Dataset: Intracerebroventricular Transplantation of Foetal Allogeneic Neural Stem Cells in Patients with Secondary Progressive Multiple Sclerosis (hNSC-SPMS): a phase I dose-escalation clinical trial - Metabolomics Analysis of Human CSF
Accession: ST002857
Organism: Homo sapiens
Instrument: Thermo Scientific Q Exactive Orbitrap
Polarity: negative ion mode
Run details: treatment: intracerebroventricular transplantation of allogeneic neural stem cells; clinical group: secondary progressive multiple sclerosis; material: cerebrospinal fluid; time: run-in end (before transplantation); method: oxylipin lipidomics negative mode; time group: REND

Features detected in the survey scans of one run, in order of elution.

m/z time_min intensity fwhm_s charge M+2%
485.0548 4.47 6.1e4 4 - -
655.0682 4.47 4.7e4 3 - -
535.1338 4.47 4.5e4 4 - -
480.9740 4.47 4.1e4 3 - -
565.0180 4.47 4.1e4 4 - -
243.1599 4.47 3.8e4 7 - -
117.0180 4.47 3.7e4 6 - -
127.0380 4.47 3.4e4 3 - -
161.0446 4.47 2.9e4 6 - -
477.0933 4.48 3.2e5 3 1 40
539.0942 4.48 1.9e5 2 1 36
527.0204 4.48 1.9e5 2 1 26
487.0539 4.48 1.3e5 2 - -
525.0394 4.48 1.1e5 2 - -
569.0668 4.48 9.3e4 3 - -
668.0480 4.48 8.4e4 2 - -
266.9626 4.48 8.0e4 2 - -
460.0630 4.48 5.8e4 3 - -
102.7794 4.48 5.0e4 2 - -
593.0392 4.48 4.6e4 3 - -
104.9525 4.48 4.3e4 2 - -
508.1403 4.48 4.1e4 3 - -
131.0337 4.48 3.6e4 11 - -
160.9727 4.48 3.2e4 5 - -
457.0511 4.48 1.4e5 3 1 -
302.9853 4.48 1.2e5 3 - -
501.0514 4.48 1.0e5 3 - -
244.9970 4.48 1.0e5 3 - -
469.0433 4.48 6.9e4 3 - -
491.1078 4.48 5.6e4 2 - -
113.9876 4.48 5.5e4 1 - -
503.0495 4.48 5.2e4 4 - -
493.9984 4.48 5.1e4 3 - -
241.1808 4.48 3.8e4 19 - -
397.2259 4.49 3.1e5 2 - -
388.2836 4.49 1.6e5 2 - -
433.0126 4.49 1.2e5 3 - -
485.2782 4.49 8.8e4 2 - -
128.9583 4.49 8.2e4 3 - -
443.0124 4.49 8.0e4 4 - -
187.1334 4.49 3.1e4 6 - -
421.2272 4.49 2.3e5 3 - -
523.0616 4.49 1.6e5 3 1 20
441.2518 4.49 1.6e5 3 1 -
465.1108 4.49 4.2e4 16 - -
452.0233 4.49 3.8e4 2 - -
148.8201 4.49 3.3e4 3 - -
103.0385 4.50 1.0e5 2 - -
169.0973 4.50 3.0e4 19 - -
433.0304 4.50 3.0e4 2 - -
127.0865 4.50 2.7e4 18 - -
171.0657 4.50 2.3e4 19 - -
409.2727 4.50 1.0e5 2 - -
313.2385 4.50 4.7e4 3 - -
594.1230 4.50 3.1e4 18 - -
411.2695 4.50 3.0e4 2 - -
613.3378 4.50 3.0e4 2 - -
118.9256 4.50 2.6e4 19 - -
127.0367 4.50 2.3e4 18 - -
447.0644 4.51 3.0e5 5 1 22
582.1413 4.51 6.4e4 19 - -
164.0821 4.51 4.3e4 19 - -
285.2073 4.51 2.9e4 3 - -
315.2543 4.51 2.7e4 18 - -
197.0926 4.51 2.6e4 18 - -
411.0195 4.51 5.3e4 2 - -
215.0093 4.51 4.9e4 19 - -
160.8918 4.51 4.7e4 19 - -
423.0445 4.51 4.6e4 3 - -
158.8922 4.51 2.8e4 17 - -
183.0112 4.51 2.7e4 2 - -
303.9889 4.51 2.7e4 17 - -
132.0556 4.51 2.6e4 19 - -
146.9376 4.51 2.1e4 18 - -
464.0773 4.51 2.0e4 1 - -
133.0396 4.52 3.7e4 19 - -
108.0442 4.52 3.0e4 18 - -
479.0186 4.52 2.8e4 2 - -
135.0552 4.52 2.0e4 17 - -
127.0389 4.53 2.8e4 16 - -
124.0392 4.53 2.2e4 18 - -
571.1117 4.53 2.2e4 16 - -
345.1321 4.54 6.7e4 3 - -
327.0943 4.54 3.2e4 2 - -
573.0907 4.54 2.4e4 1 - -
182.0815 4.54 2.7e4 17 - -
284.9920 4.54 2.3e4 3 - -
341.2698 4.55 6.8e4 3 - -
789.4227 4.55 3.0e4 3 1 -
447.0819 4.55 2.7e4 12 - -
385.2600 4.55 2.5e4 2 - -
253.2172 4.55 2.0e4 17 - -
485.0203 4.56 3.5e4 2 - -
229.1806 4.56 2.4e4 6 - -
526.0415 4.56 2.1e4 2 - -
179.0557 4.57 2.9e4 3 - -
407.2572 4.58 1.9e5 2 1 29
185.1176 4.58 4.9e4 19 - -
405.0350 4.58 3.1e4 3 - -
409.2729 4.58 1.2e5 2 1 34
226.0065 4.58 3.5e4 4 - -
337.1847 4.58 2.6e4 16 - -
248.0799 4.58 2.0e4 7 - -
305.1760 4.59 2.6e5 8 1 -
523.0623 4.59 7.8e4 2 1 28
116.9196 4.59 3.3e4 17 - -
373.1633 4.59 3.0e4 5 - -
125.0708 4.59 2.9e4 18 - -
168.1021 4.59 2.8e4 18 - -
289.9370 4.59 2.7e4 17 - -
165.0657 4.59 2.1e4 3 - -
218.9820 4.60 4.6e4 20 - -
503.2865 4.60 3.8e4 3 - -
434.0121 4.60 2.5e4 6 - -
291.0162 4.60 2.4e4 5 - -
307.0474 4.60 3.7e4 6 - -
295.2282 4.61 2.3e4 7 - -
300.0429 4.62 1.2e5 3 - -
243.1964 4.62 1.1e5 2 1 -
316.0572 4.62 7.2e4 3 - -
425.0712 4.62 5.6e4 5 1 -
317.0543 4.62 4.8e4 3 - -
365.0347 4.62 3.1e4 2 - -
233.0281 4.62 3.0e4 4 - -
270.2156 4.62 2.9e4 18 - -
199.1698 4.62 2.7e4 4 - -
588.3308 4.62 2.5e4 2 - -
130.9825 4.62 2.1e4 17 - -
433.0120 4.62 7.6e4 7 - -
301.0404 4.62 4.1e4 3 - -
512.2370 4.62 3.1e4 18 - -
479.0176 4.63 5.8e4 2 1 -
240.0639 4.63 5.4e4 5 - -
159.0086 4.63 2.4e4 3 - -
192.9282 4.63 2.3e4 18 - -
645.0662 4.64 2.9e5 2 1 40
323.1900 4.64 2.0e5 3 1 -
667.0485 4.64 1.4e5 3 1 38
759.0435 4.64 8.7e4 2 1 47
689.0930 4.64 8.2e4 2 1 48
581.0496 4.64 5.4e4 3 1 23
576.9974 4.64 5.2e4 2 1 40
713.0534 4.64 3.8e4 3 1 -
662.0561 4.64 3.7e4 3 1 41
683.0931 4.64 3.0e4 3 - -
735.0362 4.64 2.2e4 2 - -
684.0957 4.64 2.2e4 2 - -
418.9584 4.64 1.3e5 2 1 25
205.1593 4.64 7.5e4 2 - -
216.1237 4.65 2.9e4 19 - -
161.8931 4.65 2.5e4 17 - -
499.0722 4.66 4.1e4 4 1 69
583.1197 4.67 3.3e5 2 1 34
573.0909 4.67 1.8e5 3 1 63
282.9952 4.67 1.4e5 5 - -
403.0923 4.67 6.7e4 2 1 -
537.1142 4.67 6.1e4 2 1 -
379.1891 4.67 5.5e4 2 - -
446.0852 4.67 5.0e4 19 - -
461.1589 4.67 4.3e4 8 - -
627.1468 4.67 4.0e4 2 1 -
449.0980 4.67 3.0e4 2 - -
243.0357 4.67 2.6e4 2 - -
204.9399 4.67 2.6e4 19 - -
149.0959 4.67 2.5e4 2 - -
284.9920 4.67 2.3e4 5 - -
367.0139 4.67 2.1e4 5 - -
241.0389 4.67 2.1e5 3 - -
317.0370 4.67 5.5e4 2 - -
399.2752 4.67 4.0e4 2 - -
242.0377 4.67 2.8e4 3 - -
527.0208 4.69 7.1e4 2 1 27
383.1431 4.69 6.9e4 8 1 39
283.2645 4.69 5.8e4 23 - -
436.9708 4.69 2.1e4 2 - -
495.0492 4.69 3.0e5 2 1 23
299.2593 4.69 1.8e5 3 1 -
449.0436 4.69 1.0e5 3 1 22
485.0203 4.69 5.9e4 2 1 59
162.8926 4.69 5.7e4 19 - -
249.9781 4.69 3.7e4 19 - -
367.2454 4.69 3.5e4 4 - -
393.1720 4.70 2.8e5 8 1 5
361.1669 4.70 7.4e4 3 - -
437.1983 4.70 2.5e4 6 - -
467.1238 4.70 2.1e4 16 - -
367.2162 4.71 1.0e5 2 1 -
653.3020 4.71 5.1e4 3 1 -
389.0411 4.71 4.8e4 7 1 -
259.1191 4.71 4.7e4 2 - -
183.0111 4.71 2.8e4 8 - -
164.8180 4.71 2.3e4 5 - -
493.0698 4.72 1.8e5 2 1 22
483.0410 4.72 3.8e4 2 1 57
327.2543 4.72 3.3e4 3 - -
411.2424 4.73 5.1e4 2 - -
509.1006 4.73 3.2e4 2 - -
256.2363 4.73 2.7e4 18 - -
301.1664 4.73 2.5e4 3 - -
464.2373 4.73 2.0e4 17 - -
